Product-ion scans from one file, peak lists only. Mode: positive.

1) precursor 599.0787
[
  150.939  5
  159.006  7
  247.193  5
  278.007  5
  282.751  4
  327.047  25
  353.438  5
  440.886  5
  463.062  23
  468.084  5
  480.448  5
  539.611  5
  540.911  5
  599.078  100
]

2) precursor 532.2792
[
  104.108  51
  162.956  6
  175.819  5
  203.983  5
  219.972  5
  220.980  7
  262.996  5
  268.885  5
  307.057  5
  334.265  5
  356.995  9
  473.206  34
  489.930  5
  532.279  100
]

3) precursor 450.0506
[
  159.005  100
  160.009  6
  176.008  6
  177.016  11
  237.227  6
  247.894  6
  266.198  6
  295.021  40
  296.024  6
  313.031  77
  314.035  8
  319.773  6
  383.982  6
  450.050  33
]

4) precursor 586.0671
[
  104.108  13
  159.005  54
  162.956  8
  295.021  10
  313.031  59
  352.395  8
  449.047  100
  450.050  29
  491.132  9
  512.336  8
  515.750  8
  526.261  9
  527.252  12
  586.066  37
]

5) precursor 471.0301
[
  136.043  3
  160.119  4
  194.156  3
  198.998  100
  240.083  3
  246.018  4
  279.314  3
  291.866  3
  293.940  3
  301.740  3
  315.949  3
  335.013  95
  433.441  4
  471.029  51
]

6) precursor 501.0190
[
  139.821  6
  157.824  6
  214.971  8
  235.188  6
  251.988  6
  296.976  6
  332.876  6
  350.987  33
  365.002  44
  367.306  6
  403.402  7
  437.269  7
  444.014  6
  501.018  100
]

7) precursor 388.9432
[
  154.842  22
  156.909  24
  169.057  22
  177.197  25
  198.037  23
  199.965  23
  235.248  23
  242.970  24
  252.927  100
  259.057  22
  298.366  23
  312.100  24
  344.411  23
  359.169  25
]

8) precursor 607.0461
[
  180.195  5
  222.091  5
  238.280  6
  238.283  6
  242.741  5
  261.817  5
  335.013  43
  383.960  5
  460.946  5
  471.029  34
  491.068  5
  491.112  6
  571.150  6
  607.045  100
]

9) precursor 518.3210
[
  101.980  7
  104.108  82
  135.871  6
  137.083  6
  146.982  9
  232.163  6
  249.884  6
  313.273  9
  361.963  6
  458.235  8
  459.247  89
  481.406  6
  505.579  6
  518.320  100
]

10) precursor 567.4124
[
  118.124  7
  150.174  7
  159.005  9
  295.021  38
  307.237  7
  331.058  7
  332.307  7
  350.920  7
  431.037  100
  432.040  12
  463.786  6
  491.124  7
  508.082  7
  525.743  7
]

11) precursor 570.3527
[
  104.108  11
  146.982  27
  182.107  6
  195.135  6
  228.734  5
  256.159  6
  328.835  6
  332.156  6
  333.978  6
  377.258  6
  419.822  6
  430.977  6
  511.279  55
  570.352  100
]

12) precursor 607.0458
[
  197.990  8
  198.998  44
  265.223  4
  289.128  4
  289.945  4
  314.901  4
  320.661  4
  335.013  100
  470.021  4
  471.029  71
  507.668  4
  528.485  4
  585.804  4
  607.045  22
]

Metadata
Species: Bathymodiolus puteoserpentis
Preparation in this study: Cryosections of mussel gill tissue, DHB matrix, AP-MALDI imaging in positive mode with MS/MS at different collision energies on a high-resolution Orbitrap instrument.
Run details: method: AP-MALDI imaging, DHB matrix, positive mode
Study: MetaboLights MTBLS805 - GNPS Spatial metabolomics of in situ, host-microbe interactions (On-tissue MALDI imaging MS/MS assay)
Tags: GNPS Metabolomics MetaboLights
Repository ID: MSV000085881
